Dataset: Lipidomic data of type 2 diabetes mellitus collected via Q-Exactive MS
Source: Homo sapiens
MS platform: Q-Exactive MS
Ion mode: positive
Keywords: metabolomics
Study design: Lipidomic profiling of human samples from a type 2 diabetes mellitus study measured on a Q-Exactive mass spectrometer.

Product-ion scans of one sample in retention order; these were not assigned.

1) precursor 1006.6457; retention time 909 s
> 184.0729 / 100
> 812.6140 / 31
> 86.0968 / 16
> 124.9996 / 10
> 813.6166 / 6

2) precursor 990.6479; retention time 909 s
> 184.0729 / 100
> 796.6197 / 26
> 86.0968 / 16
> 124.9997 / 10
> 797.6230 / 5

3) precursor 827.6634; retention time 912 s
> 184.0729 / 100
> 86.0968 / 18
> 124.9997 / 10
> 195.0357 / 9
> 827.6600 / 6
> 116.9680 / 6
> 60.0815 / 3
> 185.0764 / 3

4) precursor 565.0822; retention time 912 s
> 195.0357 / 100
> 371.0533 / 65
> 116.9679 / 59
> 329.0063 / 8
> 268.9492 / 6
> 310.9963 / 5
> 118.9836 / 4
> 92.0209 / 4
> 89.0602 / 4
> 372.0569 / 3
> 159.0142 / 3

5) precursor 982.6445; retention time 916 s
> 184.0729 / 100
> 788.6141 / 26
> 86.0968 / 16
> 124.9997 / 9
> 789.6182 / 5

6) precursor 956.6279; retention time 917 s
> 184.0729 / 100
> 762.5985 / 25
> 86.0968 / 15
> 124.9997 / 9
> 763.6027 / 5

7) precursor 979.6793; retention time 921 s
> 184.0731 / 100
> 785.6507 / 17
> 86.0969 / 14
> 124.9997 / 10

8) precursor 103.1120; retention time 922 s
> 61.0291 / 100
> 53.0030 / 40
> 74.0969 / 27
> 60.0451 / 16
> 58.0658 / 12
> 59.0499 / 11
> 60.0532 / 10
> 67.9898 / 6
> 55.0186 / 4

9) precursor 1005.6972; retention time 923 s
> 184.0729 / 100
> 811.6677 / 17
> 86.0969 / 16
> 124.9997 / 10

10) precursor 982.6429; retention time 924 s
> 184.0729 / 100
> 788.6143 / 26
> 86.0968 / 15
> 124.9997 / 9
> 789.6176 / 6
> 185.0765 / 3

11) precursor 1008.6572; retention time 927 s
> 184.0730 / 100
> 814.6301 / 26
> 86.0969 / 16
> 124.9998 / 10
> 185.0764 / 5
> 815.6328 / 5

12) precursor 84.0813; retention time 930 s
> 55.0550 / 100
> 53.0029 / 29
> 84.0812 / 24
> 50.9878 / 5
> 51.9676 / 5

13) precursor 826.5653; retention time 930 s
> 195.0358 / 100
> 116.9680 / 78
> 184.0730 / 33
> 632.5368 / 17
> 86.0969 / 6
> 334.2497 / 4
> 185.0765 / 4
> 124.9998 / 3
> 352.2604 / 3
> 134.9784 / 3

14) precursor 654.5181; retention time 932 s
> 654.5184 / 100
> 618.5421 / 58
> 320.2552 / 14
> 619.5439 / 11
> 280.2630 / 7
> 298.2731 / 5
> 242.2469 / 4
> 596.5621 / 3
> 356.2296 / 3
> 316.2850 / 2
> 250.2526 / 2

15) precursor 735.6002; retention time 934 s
> 184.0730 / 100
> 392.2550 / 46
> 86.0968 / 23
> 162.0312 / 12
> 124.9998 / 10
> 436.2982 / 9
> 185.0763 / 8
> 672.5291 / 6
> 338.2677 / 5
> 60.0814 / 5
> 374.2458 / 5
> 360.2309 / 5
> 95.0859 / 5

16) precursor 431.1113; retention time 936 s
> 116.9680 / 100
> 195.0357 / 100
> 237.0823 / 80
> 134.9781 / 7
> 152.9886 / 5

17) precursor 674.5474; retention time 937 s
> 376.2604 / 100
> 60.0451 / 25
> 334.2497 / 22
> 280.2626 / 14
> 394.2705 / 12
> 358.2496 / 11
> 316.2393 / 10
> 78.0110 / 8
> 656.5385 / 8
> 377.2636 / 8
> 84.0448 / 6
> 95.0859 / 5
> 674.5567 / 5
> 298.2294 / 5
> 262.2517 / 4
> 81.0702 / 4
> 102.0551 / 4
> 69.0705 / 4

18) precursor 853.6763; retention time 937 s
> 184.0729 / 100
> 86.0968 / 31
> 853.6740 / 22
> 670.6091 / 18
> 185.0769 / 15
> 124.9997 / 11
> 146.9813 / 8
> 186.0777 / 5
> 794.5970 / 4
> 60.0814 / 4

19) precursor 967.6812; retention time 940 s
> 184.0729 / 100
> 86.0968 / 16
> 773.6501 / 15
> 124.9997 / 9
> 774.6504 / 3

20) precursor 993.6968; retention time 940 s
> 184.0730 / 100
> 799.6664 / 16
> 86.0968 / 15
> 124.9997 / 9
> 800.6688 / 3

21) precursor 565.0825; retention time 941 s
> 195.0358 / 100
> 371.0536 / 69
> 116.9680 / 56
> 329.0067 / 10
> 268.9498 / 7
> 310.9962 / 6
> 282.2796 / 5
> 310.3090 / 4
> 372.0544 / 4
> 89.0602 / 4
> 536.5720 / 3

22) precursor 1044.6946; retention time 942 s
> 184.0729 / 100
> 850.6655 / 32
> 86.0968 / 17
> 124.9996 / 10
> 851.6707 / 6

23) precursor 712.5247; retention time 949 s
> 712.5236 / 100
> 676.5470 / 35
> 378.2608 / 7
> 677.5509 / 6
> 658.5353 / 4
> 152.0317 / 3
> 450.3190 / 3
> 92.0234 / 2
> 360.2502 / 2
> 420.3090 / 1
> 464.3314 / 1
> 338.2692 / 1
> 95.0859 / 1

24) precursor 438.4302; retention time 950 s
> 338.3773 / 100
> 438.4256 / 81
> 396.4188 / 27
> 368.3878 / 12
> 339.3806 / 8
> 378.4084 / 6
> 71.0861 / 4
> 115.0752 / 4
> 60.0451 / 4
> 57.0706 / 4

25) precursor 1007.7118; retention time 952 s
> 184.0729 / 100
> 813.6825 / 17
> 86.0968 / 15
> 124.9997 / 10
> 814.6858 / 4

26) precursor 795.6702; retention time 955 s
> 184.0730 / 100
> 86.0969 / 25
> 795.6736 / 16
> 124.9997 / 10
> 264.2678 / 8
> 262.2521 / 5
> 60.0814 / 5
> 104.1072 / 3
> 185.0760 / 3

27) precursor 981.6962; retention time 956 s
> 184.0729 / 100
> 787.6666 / 16
> 86.0968 / 14
> 124.9997 / 9
> 788.6702 / 3

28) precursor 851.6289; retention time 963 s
> 184.0730 / 100
> 178.0859 / 41
> 86.0969 / 31
> 553.3385 / 30
> 146.0597 / 26
> 124.9998 / 10
> 667.6172 / 10
> 146.9816 / 8
> 668.6194 / 5
> 521.3115 / 4
> 554.3410 / 4
> 74.0606 / 4
> 791.6031 / 4
> 316.2397 / 4
> 162.9555 / 3
> 262.2529 / 3
> 185.0767 / 3
> 792.5814 / 3

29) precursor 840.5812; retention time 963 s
> 195.0357 / 100
> 116.9680 / 83
> 184.0729 / 51
> 646.5519 / 28
> 86.0968 / 9
> 647.5554 / 5
> 348.2656 / 5
> 124.9996 / 5
> 316.2394 / 4
> 74.0606 / 4
> 60.0451 / 3
> 280.2628 / 3
> 134.9785 / 3

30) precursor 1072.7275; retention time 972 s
> 184.0730 / 100
> 878.6980 / 31
> 86.0969 / 16
> 124.9997 / 11
> 879.7018 / 7
> 306.2788 / 6

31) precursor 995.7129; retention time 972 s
> 184.0730 / 100
> 801.6826 / 18
> 86.0969 / 15
> 124.9998 / 10
> 802.6847 / 4
> 282.2790 / 3

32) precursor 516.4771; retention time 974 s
> 338.3775 / 100
> 516.4767 / 49
> 366.4088 / 10
> 339.3814 / 10
> 58.0660 / 5
> 57.0707 / 4
> 71.0861 / 4

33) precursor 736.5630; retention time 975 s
> 105.0337 / 100
> 438.2763 / 56
> 456.2865 / 12
> 439.2794 / 6
> 718.5522 / 6
> 736.5622 / 4
> 95.0495 / 4

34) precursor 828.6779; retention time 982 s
> 184.0730 / 100
> 86.0968 / 17
> 124.9997 / 10
> 828.6849 / 6
> 60.0815 / 4
> 59.0611 / 4
> 185.0766 / 4

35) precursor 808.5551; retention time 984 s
> 195.0358 / 100
> 116.9680 / 75
> 614.5262 / 24
> 316.2397 / 12
> 334.2500 / 8
> 615.5289 / 3

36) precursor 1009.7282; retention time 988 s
> 184.0729 / 100
> 815.6983 / 17
> 86.0968 / 15
> 124.9997 / 10

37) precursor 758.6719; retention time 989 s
> 564.6432 / 100
> 184.0730 / 22
> 565.6467 / 19
> 86.0969 / 4

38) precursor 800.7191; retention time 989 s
> 564.6432 / 100
> 184.0730 / 43
> 565.6465 / 16
> 195.0358 / 16
> 237.0825 / 15
> 116.9680 / 13
> 86.0968 / 7
> 124.9997 / 4

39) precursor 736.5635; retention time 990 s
> 105.0338 / 100
> 438.2764 / 34
> 718.5519 / 17
> 456.2864 / 15
> 122.0601 / 4
> 95.0495 / 4
> 146.0598 / 4
> 439.2798 / 4
> 316.2396 / 4
> 719.5549 / 3
> 736.5577 / 3

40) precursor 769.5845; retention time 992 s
> 128.0705 / 100
> 471.2978 / 65
> 141.0656 / 13
> 489.3080 / 9
> 472.3012 / 7
> 769.5789 / 6
> 299.2130 / 5
> 184.0730 / 4
> 84.0813 / 4
> 70.0658 / 4

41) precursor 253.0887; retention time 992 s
> 59.0611 / 100
> 108.9268 / 52
> 116.9681 / 50
> 195.0359 / 46
> 168.9838 / 35
> 132.9628 / 12
> 126.9369 / 9
> 211.0310 / 4
> 150.9555 / 4
> 193.0029 / 4

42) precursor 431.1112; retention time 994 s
> 116.9680 / 100
> 195.0358 / 89
> 237.0824 / 74
> 134.9780 / 7
> 152.9889 / 3

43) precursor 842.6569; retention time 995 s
> 195.0357 / 100
> 184.0729 / 74
> 116.9680 / 71
> 86.0968 / 13
> 124.9997 / 7
> 185.0766 / 3

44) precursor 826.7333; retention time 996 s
> 590.6586 / 100
> 195.0358 / 61
> 116.9681 / 40
> 184.0731 / 27
> 591.6624 / 20
> 237.0825 / 15
> 59.0611 / 11
> 86.0968 / 5

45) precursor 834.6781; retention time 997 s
> 834.6784 / 100
> 184.0731 / 53
> 86.0969 / 12
> 125.0000 / 5
> 185.0769 / 4
> 186.0778 / 3
> 116.9685 / 2

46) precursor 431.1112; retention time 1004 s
> 116.9680 / 100
> 195.0357 / 100
> 237.0824 / 76
> 134.9780 / 6
> 152.9890 / 4

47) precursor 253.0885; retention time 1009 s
> 59.0611 / 100
> 108.9266 / 68
> 116.9680 / 53
> 168.9836 / 46
> 195.0358 / 44
> 132.9627 / 17
> 126.9367 / 10
> 211.0304 / 6
> 150.9552 / 5
> 150.9732 / 4
> 193.0023 / 4

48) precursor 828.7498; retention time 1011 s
> 592.6737 / 100
> 184.0729 / 62
> 195.0357 / 20
> 116.9679 / 17
> 593.6766 / 16
> 237.0823 / 14
> 86.0968 / 10
> 124.9995 / 6

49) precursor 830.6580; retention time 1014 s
> 593.6776 / 100
> 195.0357 / 100
> 116.9680 / 76
> 184.0730 / 59
> 594.6808 / 32
> 592.6746 / 21
> 237.0823 / 16
> 86.0969 / 10
> 196.0390 / 5
> 124.9996 / 5
> 65.9649 / 5
> 238.0858 / 4
> 134.9784 / 3

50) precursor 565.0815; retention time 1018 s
> 195.0357 / 100
> 371.0534 / 63
> 116.9680 / 61
> 329.0065 / 10
> 310.9964 / 7
> 268.9489 / 6
> 118.9836 / 4
> 159.0146 / 3
> 184.8558 / 3
> 353.0430 / 3

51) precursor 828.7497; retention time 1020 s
> 592.6743 / 100
> 195.0358 / 18
> 593.6776 / 17
> 116.9680 / 16
> 237.0825 / 13

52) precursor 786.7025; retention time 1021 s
> 592.6741 / 100
> 593.6773 / 19
> 184.0730 / 10
> 284.3302 / 3

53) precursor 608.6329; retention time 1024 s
> 608.6290 / 100
> 58.0658 / 72
> 296.3305 / 65
> 268.2991 / 36
> 340.3565 / 8
> 356.3512 / 7
> 297.3338 / 6
> 590.6212 / 6
> 57.0706 / 4
> 71.0861 / 4
> 69.0705 / 3
> 83.0859 / 3
> 269.3022 / 2

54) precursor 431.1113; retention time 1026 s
> 116.9681 / 100
> 195.0359 / 96
> 237.0825 / 75
> 134.9784 / 7
> 152.9890 / 4

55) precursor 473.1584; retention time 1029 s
> 195.0357 / 100
> 116.9680 / 92
> 237.0822 / 79
> 134.9787 / 9
> 413.2634 / 5
> 238.0853 / 5

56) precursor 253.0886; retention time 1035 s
> 59.0611 / 100
> 108.9267 / 69
> 116.9680 / 53
> 168.9837 / 43
> 195.0358 / 41
> 132.9628 / 18
> 126.9369 / 11
> 211.0311 / 6
> 150.9552 / 4
> 193.0024 / 4
> 134.9785 / 3
> 150.9733 / 3
> 92.0225 / 3

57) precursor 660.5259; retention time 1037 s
> 466.4974 / 100
> 195.0359 / 39
> 116.9681 / 33
> 467.5002 / 13
> 282.3155 / 13
> 57.0707 / 6
> 71.0861 / 6
> 296.3303 / 5
> 92.0239 / 4
> 69.0706 / 4

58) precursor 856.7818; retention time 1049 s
> 620.7057 / 100
> 621.7089 / 19
> 195.0358 / 18
> 237.0825 / 15
> 116.9680 / 15
> 68.9680 / 5

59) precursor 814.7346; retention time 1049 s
> 620.7056 / 100
> 621.7087 / 18
> 184.0730 / 17
> 68.9682 / 5

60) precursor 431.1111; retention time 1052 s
> 195.0358 / 100
> 116.9680 / 98
> 237.0824 / 73
> 134.9782 / 5
> 92.0206 / 4
> 152.9883 / 3
